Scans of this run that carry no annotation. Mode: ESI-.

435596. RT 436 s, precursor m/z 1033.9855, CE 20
112.9854  100; 68.9954  8

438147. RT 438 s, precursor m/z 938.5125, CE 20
938.5144  100; 856.5105  17; 857.5075  3; 477.0754  2; 61.9884  2; 262.0088  2; 856.2462  1; 856.2958  1
936.8517  1; 75.0985  1; 249.7474  1; 567.2031  1; 510.0626  1; 526.8304  1; 501.2604  1; 853.4621  1
174.9775  1; 581.9546  1; 392.0048  1; 802.8076  1; 856.4391  1; 225.9228  1

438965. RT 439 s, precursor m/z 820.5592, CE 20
820.5577  100; 116.9727  7; 479.8599  4; 687.7446  4; 434.1951  3; 449.9727  3; 690.7004  3; 782.4973  3
426.7510  3; 779.1765  2; 419.2538  2; 369.9764  2; 134.8232  2; 368.7943  2; 520.1144  2; 804.3934  2
712.3558  2; 362.6869  2; 631.9582  2; 141.0178  2; 194.0214  2; 131.9736  1

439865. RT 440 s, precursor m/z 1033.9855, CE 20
112.9854  100; 68.9956  9

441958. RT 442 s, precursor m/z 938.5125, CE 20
938.5120  100; 856.5106  23; 857.5172  6; 98.8527  4; 546.2726  4; 152.9979  3; 784.8839  3; 291.1924  3
112.9853  3; 769.4778  3; 341.2344  3; 283.2632  2; 381.0397  2; 297.9353  2; 351.2697  2; 88.8807  2
413.7858  2; 463.2197  2; 908.0624  2; 830.8331  2; 570.9429  2; 581.9554  2

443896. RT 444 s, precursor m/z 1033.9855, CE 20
112.9854  100; 68.9966  9; 1033.9872  4

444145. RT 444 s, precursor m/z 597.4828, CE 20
61.9887  100; 537.4966  9; 59.0129  4; 473.8629  4

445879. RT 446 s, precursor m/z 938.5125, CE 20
938.5107  100; 856.5107  28; 740.2162  6; 628.2326  6; 469.9446  6; 857.5070  5; 635.0805  5; 504.2625  5
817.6740  4; 746.6401  4; 671.9971  4; 933.9518  3; 141.0161  3; 762.6295  3; 862.2147  3; 262.0135  3
894.9163  3; 854.6295  3; 769.4596  3; 569.5146  2; 272.7476  2; 509.7843  2

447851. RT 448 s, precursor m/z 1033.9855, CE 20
112.9854  100; 68.9953  6

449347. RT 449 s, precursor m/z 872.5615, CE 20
141.0161  100; 59.0135  14; 872.5616  4; 790.6058  3; 250.1859  3

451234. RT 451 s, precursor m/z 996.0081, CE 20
581.9549  100; 805.9816  51; 603.9597  49; 469.9453  48; 357.9307  35; 379.9303  26; 693.9714  24; 357.9524  20
204.9660  18; 245.9175  15; 167.0082  13; 906.3038  11; 565.9595  10; 466.2531  10; 822.9790  9; 100.9653  9
525.2385  8; 316.3001  8; 831.4440  7; 827.9880  6; 481.9605  6; 967.2388  6

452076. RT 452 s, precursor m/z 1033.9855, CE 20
112.9851  100; 68.9963  9; 1033.9840  4

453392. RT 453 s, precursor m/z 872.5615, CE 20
141.0168  100; 59.0133  8

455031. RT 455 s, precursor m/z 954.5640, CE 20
141.0168  100; 223.0199  43; 274.9557  7; 116.9727  6; 879.6295  5; 463.5194  5; 562.0505  5; 857.5081  4
927.5589  4; 222.0500  4; 377.1357  3; 153.9560  3; 568.2542  3

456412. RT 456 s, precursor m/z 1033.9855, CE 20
112.9853  100; 68.9965  6; 1033.9884  3

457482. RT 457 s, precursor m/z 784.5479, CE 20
784.5473  100; 281.2487  28; 161.0804  5; 385.9737  4; 724.5677  4; 230.7922  3; 503.2929  3; 602.7133  3
78.9593  3; 134.1301  3; 723.0625  2; 467.7475  2; 546.0048  2; 297.6953  2; 724.2424  2; 725.5689  2
282.2510  2; 282.2143  2; 613.9700  2; 44.0437  2; 112.9859  1; 180.8966  1

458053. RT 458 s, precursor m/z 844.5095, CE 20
762.5061  100; 844.5096  23; 327.2332  22; 763.5135  17; 452.2822  5; 157.1003  4; 255.2328  4; 100.9333  4
328.2400  4; 544.9726  4; 85.0061  4; 568.6036  3; 516.2634  3; 168.8456  3

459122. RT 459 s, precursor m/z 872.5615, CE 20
141.0164  100; 59.0131  11; 716.5181  4; 709.1884  3; 765.0692  3

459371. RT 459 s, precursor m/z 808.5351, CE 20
303.2311  100; 283.2632  33; 346.9132  24; 417.2365  21; 471.0133  19; 298.9947  18; 544.2587  18; 573.0609  16
304.2374  16; 732.0641  16; 731.9294  15; 96.9857  13; 281.2491  13; 676.9608  13; 78.9594  12; 221.2619  12
749.4251  11; 761.6992  11; 803.7830  10; 532.9431  10; 268.0449  10; 268.9279  9

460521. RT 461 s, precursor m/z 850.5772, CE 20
850.5710  100; 96.9585  2; 434.3148  1; 455.0069  1; 459.3759  1; 609.3195  1; 811.0207  1; 132.1375  1
143.0430  1; 540.2858  1; 618.2402  1

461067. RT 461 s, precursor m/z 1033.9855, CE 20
112.9853  100; 68.9949  9; 1033.9879  3

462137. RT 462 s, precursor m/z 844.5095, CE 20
762.5063  100; 844.5126  46; 763.5081  18; 327.2314  17; 255.2305  13; 303.2372  10; 410.2381  8; 375.1815  7
826.6620  7; 829.1416  6; 701.6914  6; 283.2633  6; 351.6607  5; 763.1867  5; 658.9902  5; 356.3978  5
149.1463  5; 614.4354  5; 651.9262  4; 731.5445  4; 217.9457  4; 137.0882  4

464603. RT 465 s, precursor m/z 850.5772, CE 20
850.5712  100; 122.9670  1; 346.3504  1; 419.3820  1; 507.2491  1; 785.4690  1; 495.7906  1; 281.2841  1
762.8314  1; 846.4818  1

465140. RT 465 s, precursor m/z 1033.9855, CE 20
112.9853  100; 68.9958  8; 1033.9872  3

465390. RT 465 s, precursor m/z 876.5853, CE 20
876.5866  100; 566.7981  1; 113.0229  1; 651.8373  1; 816.5822  1; 110.1159  1; 680.6185  1; 452.2767  1
778.3497  1; 366.8815  1; 455.4578  1; 657.9849  1; 262.1269  1; 143.9917  1; 679.4682  1; 493.3330  1
89.1233  1; 261.9469  1; 774.8660  1; 574.3156  1; 490.7978  1

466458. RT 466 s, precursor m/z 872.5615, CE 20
141.0155  100; 59.0131  18; 61.9903  4; 735.7700  4; 717.5228  3

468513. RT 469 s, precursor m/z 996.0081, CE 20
581.9569  100; 357.9323  56; 693.9701  53; 603.9595  51; 379.9367  46; 805.9819  46; 469.9484  44; 914.5107  19
369.9485  17; 593.9768  17; 536.2788  13; 541.1989  13; 750.2541  12; 183.0053  12; 909.0378  11; 705.9906  11
168.2001  10; 355.1886  10; 728.0095  9; 806.9863  9; 339.9381  9; 642.7933  8

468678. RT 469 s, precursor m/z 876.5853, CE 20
876.5857  100; 283.2644  2; 376.3320  2; 376.6917  1; 143.9910  1; 329.1283  1; 781.0627  1; 241.8047  1
241.0052  1; 225.0568  1; 774.9922  1; 268.2259  1; 794.8436  1; 693.6998  1; 127.8979  1; 358.2669  1

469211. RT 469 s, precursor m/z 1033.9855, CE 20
112.9855  100; 68.9956  7

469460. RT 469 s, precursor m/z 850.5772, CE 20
850.5707  100; 204.8754  3; 387.2211  3; 96.9823  2; 769.5067  2; 794.5328  2; 614.9609  2; 345.1127  2
122.9683  2; 749.8434  2; 496.6808  2; 312.0749  2; 340.0544  1; 685.2501  1; 117.8992  1; 845.3909  1
574.0680  1; 586.2210  1; 803.2072  1; 772.5470  1; 148.9001  1; 708.9664  1

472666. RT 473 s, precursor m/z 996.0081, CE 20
581.9553  100; 805.9833  81; 693.9680  71; 603.9606  47; 357.9302  31; 379.9327  27; 659.7161  25; 469.9450  21
705.9810  21; 593.9768  18; 453.3262  17; 891.6119  17; 914.5121  16; 950.6887  15; 590.4520  14; 341.2986  14
341.9354  13; 205.0352  12; 675.6459  12; 75.0082  12; 339.2015  12; 481.9606  12

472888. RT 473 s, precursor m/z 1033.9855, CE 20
112.9850  100; 68.9953  4; 1033.9874  3

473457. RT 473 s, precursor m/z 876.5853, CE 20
876.5848  100; 781.8852  3; 794.1188  2; 575.8675  2; 416.3273  2; 252.8153  2; 419.9367  2; 872.7667  2
142.1847  2; 732.8036  2; 565.6479  2; 155.8566  2; 139.8838  2; 379.3796  2; 90.9301  1; 379.7834  1
167.0100  1; 378.6554  1; 817.0284  1; 537.2662  1; 342.7390  1; 694.5762  1

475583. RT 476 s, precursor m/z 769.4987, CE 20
687.4955  100; 769.4984  85; 281.2485  54; 255.2310  22; 688.4972  15; 632.6489  6; 497.1035  5; 126.8704  5
333.7018  5; 582.2483  5; 163.9236  4; 337.9814  4; 744.7050  4; 687.8726  4; 202.7677  4; 688.1215  4
423.2483  4; 683.1960  4; 127.8776  3; 684.0408  3

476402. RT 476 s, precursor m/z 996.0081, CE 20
581.9565  100; 469.9442  67; 805.9826  66; 603.9578  38; 357.9322  33; 693.9745  30; 481.9655  21; 593.9786  19
565.9630  14; 379.9289  12; 59.0136  12; 617.1519  12; 75.9655  12; 677.9590  11; 519.9557  11; 597.2184  10
789.9907  9; 72.9918  8; 151.0187  7; 699.2021  7; 451.9599  7; 344.6954  7

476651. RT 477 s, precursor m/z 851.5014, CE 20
769.4997  100; 687.4958  69; 770.5018  19; 851.5047  17; 141.0145  15; 59.0131  15; 741.8533  7; 621.9783  7
679.4499  5; 255.2307  5; 281.2460  5; 279.0390  5; 771.0018  4; 317.2950  4; 131.8896  4; 653.1463  4
167.9072  4; 688.4925  4; 108.9391  4; 671.3132  3; 369.3553  3; 102.9791  3

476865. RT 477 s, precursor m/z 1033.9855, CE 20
112.9854  100; 68.9957  12; 1033.9860  3

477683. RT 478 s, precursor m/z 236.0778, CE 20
79.9404  100; 114.0413  35; 108.9414  30; 200.1112  28; 132.0463  22; 136.0487  20; 177.0846  19; 137.0532  18
178.0935  17; 190.1590  14; 197.1610  12; 93.9268  12; 207.9866  11; 214.1304  8; 80.9855  7

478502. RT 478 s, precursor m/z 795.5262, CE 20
795.5284  100; 775.4851  13; 420.4081  5; 776.4909  5; 775.5334  2; 582.9772  2; 439.4793  2; 96.9612  2
191.0512  2; 267.9879  2; 323.8131  2; 710.9103  2; 634.4087  2; 397.2926  2; 207.0004  2; 515.5670  2
363.1761  1; 362.9120  1; 601.4648  1; 559.1213  1; 714.5095  1; 94.9805  1

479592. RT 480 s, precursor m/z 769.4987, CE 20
687.4965  100; 769.4983  59; 281.2480  30; 255.2323  22; 688.4994  7; 423.2490  5; 658.4650  3

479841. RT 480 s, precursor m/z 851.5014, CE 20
769.4977  100; 687.4962  72; 141.0150  15; 851.5056  15; 770.5009  10; 688.4949  10; 697.8879  7; 255.2312  5
346.1373  4; 740.8311  4; 770.5675  4; 367.3742  4; 405.2446  3; 281.2490  3; 59.0131  3; 283.2632  3

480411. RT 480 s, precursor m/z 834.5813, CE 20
834.5762  100; 747.4918  3; 152.9978  2; 444.2719  2; 122.9698  1; 748.4939  1; 419.2540  1; 327.2330  1
281.2513  1; 717.2624  1; 196.0362  1; 177.9147  1; 372.1184  1; 378.3059  1; 563.6252  1; 341.2216  1
364.4162  1; 538.9616  1; 212.0657  1; 437.2657  1; 747.6188  1; 505.2571  1

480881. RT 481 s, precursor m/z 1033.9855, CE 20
112.9854  100; 68.9951  8

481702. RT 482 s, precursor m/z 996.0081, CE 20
581.9551  100; 693.9742  42; 469.9456  42; 805.9819  30; 357.9318  17; 481.9661  17; 603.9551  15; 379.9349  14
687.4985  11; 131.0146  11; 914.5137  10; 955.3767  9; 705.9807  8; 351.2979  7; 593.9724  6; 50.0249  6
252.9813  6; 727.9860  6; 665.9483  6; 286.0422  6; 582.9511  6; 643.2245  6

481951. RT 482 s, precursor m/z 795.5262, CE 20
795.5282  100; 775.4853  8; 427.2537  3; 329.0334  2; 713.5153  2; 94.0346  2; 51.9180  2; 402.8321  2
141.0178  2; 253.8552  2; 341.4234  1; 473.9609  1; 698.3564  1; 777.9738  1; 370.3781  1; 267.1241  1
568.4947  1; 467.7927  1; 438.0747  1; 427.8356  1; 687.8358  1; 789.9611  1

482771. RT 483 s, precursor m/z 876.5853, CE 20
876.5872  100; 96.9591  3; 146.0050  3; 715.0415  3; 225.1139  3; 795.5019  3; 622.7856  2; 601.3952  2
775.4904  2; 631.6002  2; 313.7715  2; 291.9761  2; 688.5014  2; 284.8070  2; 392.7551  2; 635.4749  2
449.9055  2; 581.1418  1; 831.9356  1; 836.4807  1; 632.1068  1; 645.9862  1

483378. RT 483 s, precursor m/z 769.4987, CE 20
687.4966  100; 769.4994  82; 281.2482  34; 255.2312  25; 688.5015  11; 337.2310  6; 687.4508  6; 258.8181  5
122.9671  4; 334.4165  4; 494.7003  4; 276.1211  4; 363.2502  3; 213.8164  3; 608.5168  3; 632.0458  3
689.5322  3

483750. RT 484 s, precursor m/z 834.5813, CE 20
834.5772  100; 829.1116  1; 333.1436  1; 59.0131  1; 236.8745  1; 368.9212  1; 747.4957  1; 363.3492  1
354.9742  1; 175.8935  1; 170.2115  1; 828.8414  1; 677.1058  1; 238.9653  1; 305.7354  1

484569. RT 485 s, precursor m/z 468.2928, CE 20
61.9888  100; 408.2830  80; 59.0132  50; 141.0160  29; 407.2803  11; 409.2766  9; 299.7078  6; 268.9223  6
112.9825  5; 165.9118  5; 438.9739  5; 83.0488  5; 255.2303  4; 326.9247  4; 394.2923  4; 166.9949  3
242.8324  3; 448.4157  3; 116.9728  3; 44.9897  3; 265.0041  3

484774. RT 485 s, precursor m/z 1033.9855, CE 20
112.9853  100; 68.9953  11; 1033.9833  5

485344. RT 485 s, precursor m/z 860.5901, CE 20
860.5921  100; 141.0158  9; 371.0329  2; 804.3936  2; 308.1584  1; 658.6868  1; 299.2316  1; 372.9648  1
59.0157  1; 392.9066  1; 787.5213  1; 778.4977  1; 524.3551  1; 406.1306  1; 778.5455  1; 760.6263  1
397.0642  1; 297.6839  1; 595.4348  1; 394.1475  1; 223.0541  1; 766.2327  1

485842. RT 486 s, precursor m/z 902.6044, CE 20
902.6016  100; 291.2791  2; 252.9414  2; 204.2599  2; 396.3733  1; 143.9713  1; 837.4372  1; 158.9696  1
122.9671  1; 143.0430  1; 409.8280  1; 487.4078  1; 736.0062  1; 100.9669  1; 349.0175  1; 804.4628  1
185.9796  1; 708.3651  1; 311.2774  1; 151.0614  1; 378.7956  1; 469.7062  1

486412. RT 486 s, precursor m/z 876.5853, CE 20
876.5879  100; 713.5155  4; 339.3626  2; 871.4331  2; 106.0446  2; 840.6985  2; 571.7640  2; 719.2179  2
795.5182  2; 463.5560  1; 526.9763  1; 763.8843  1; 85.0088  1; 856.5612  1; 281.0041  1; 598.6290  1
703.2966  1; 795.9774  1; 670.9797  1; 143.9504  1; 745.4652  1; 824.9541  1

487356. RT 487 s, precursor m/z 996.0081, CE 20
581.9597  100; 469.9447  85; 693.9690  66; 805.9869  55; 357.9319  39; 603.9584  37; 379.9313  34; 827.9816  34
503.9648  20; 727.9863  19; 705.9902  17; 957.8920  15; 307.9145  15; 593.9758  14; 572.7700  13; 347.8967  12
369.9499  12; 548.2057  10; 732.9460  9; 302.8439  8; 922.7397  8; 477.3301  7

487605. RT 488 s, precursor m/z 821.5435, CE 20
821.5455  100; 116.0360  5; 769.5549  3; 213.0770  3; 332.7831  2; 650.5781  2; 191.9168  2; 570.1116  2
801.5070  2; 276.1556  2; 443.8241  1; 660.0793  1; 554.6769  1; 470.0428  1; 122.9670  1; 216.0554  1
437.0801  1; 802.5137  1; 740.5474  1; 519.2592  1; 97.0302  1; 739.9067  1

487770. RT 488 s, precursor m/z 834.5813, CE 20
834.5763  100; 747.4988  2; 122.9676  2; 829.1516  1; 281.2491  1; 283.2688  1; 745.3211  1; 790.8797  1
186.7814  1; 195.7728  1; 152.9923  1; 829.1114  1; 724.6334  1; 539.8736  1; 627.4238  1; 447.2716  1
613.3978  1; 367.0146  1

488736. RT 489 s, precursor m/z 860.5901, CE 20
860.5934  100; 141.0163  8; 550.1275  1; 96.9584  1; 72.1000  1; 820.7474  1; 292.0386  1; 804.5209  1
778.4893  1; 198.9783  1; 256.2473  1; 373.7692  1; 317.0175  1; 607.7006  1; 59.0137  1; 431.4093  1
393.1886  1; 259.7249  1

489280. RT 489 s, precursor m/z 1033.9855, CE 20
112.9852  100; 68.9963  7; 1033.9829  6

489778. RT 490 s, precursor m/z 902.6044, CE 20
902.6011  100; 820.5261  2; 126.8427  2; 415.3996  2; 143.9940  2; 508.0906  2; 672.9165  2; 50.0495  1
740.1443  1; 96.9582  1; 821.5334  1; 692.7655  1; 821.5634  1; 678.6187  1; 674.7198  1; 399.9983  1
361.0472  1; 627.2318  1; 114.8669  1; 246.0472  1; 663.8510  1; 454.2381  1

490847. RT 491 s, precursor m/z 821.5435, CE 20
821.5448  100; 801.5026  2; 656.9045  2; 119.8694  1; 277.0453  1; 61.9888  1; 107.0992  1; 273.1624  1
141.0137  1; 353.6903  1; 473.2579  1; 158.9346  1; 65.0097  1; 762.1981  1; 447.7332  1; 503.4725  1
197.0684  1; 570.4188  1; 719.2834  1; 381.9019  1; 269.9257  1; 229.2202  1

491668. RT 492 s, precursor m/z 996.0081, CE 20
581.9557  100; 805.9816  95; 469.9430  91; 693.9739  44; 357.9326  41; 603.9594  32; 378.1087  19; 481.9589  18
128.1141  16; 593.9747  16; 705.9860  14; 845.8961  14; 151.0187  14; 75.0085  14; 691.0209  14; 914.4620  11
204.9659  10; 122.9710  10; 472.2077  10; 790.6063  8; 565.9580  8; 175.9212  8

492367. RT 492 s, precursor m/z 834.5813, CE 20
834.5750  100; 747.4968  18; 283.2637  10; 360.3897  7; 620.8245  5; 679.6039  4; 96.9602  4; 380.9998  4
419.2541  4; 748.4930  3; 409.0636  3; 388.2162  3; 153.9947  3; 109.0277  3; 269.7885  3; 463.2198  3
588.7310  3; 107.0130  2; 708.0327  2; 177.0290  2; 106.1055  2; 760.5527  2

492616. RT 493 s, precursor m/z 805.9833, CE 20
805.9875  100; 98.1255  41; 731.5668  14; 61.9866  12; 441.3095  8; 76.0351  7; 253.2191  7; 732.5651  7
737.0150  6; 197.0976  6; 525.0159  5; 298.7578  5; 113.8403  5; 624.4940  4; 637.1678  4; 140.0128  4
436.1579  4; 537.5830  4; 117.0405  4; 709.2534  4; 627.6591  4; 709.4108  4

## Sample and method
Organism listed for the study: Mesocricetus auratus
Mass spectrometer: Agilent 6545 QTOF
Preparation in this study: Right brain hemisphere snap-frozen, lipids extracted at CEMBIO; reversed-phase UHPLC (Poroshell 120 EC-C18) with Agilent 6545 QTOF-MS, positive and negative ESI, iterative MS/MS.
This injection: chromatography: Reversed phase; Agilent InfinityLab Poroshell 120 EC-C18 (100 x 3mm,2.7um); material: Brain
Study: Advanced Lipidomics Using UHPLC-ESI-QTOF-MS/MS Reveals Novel Lipids in Hibernating Syrian Hamsters
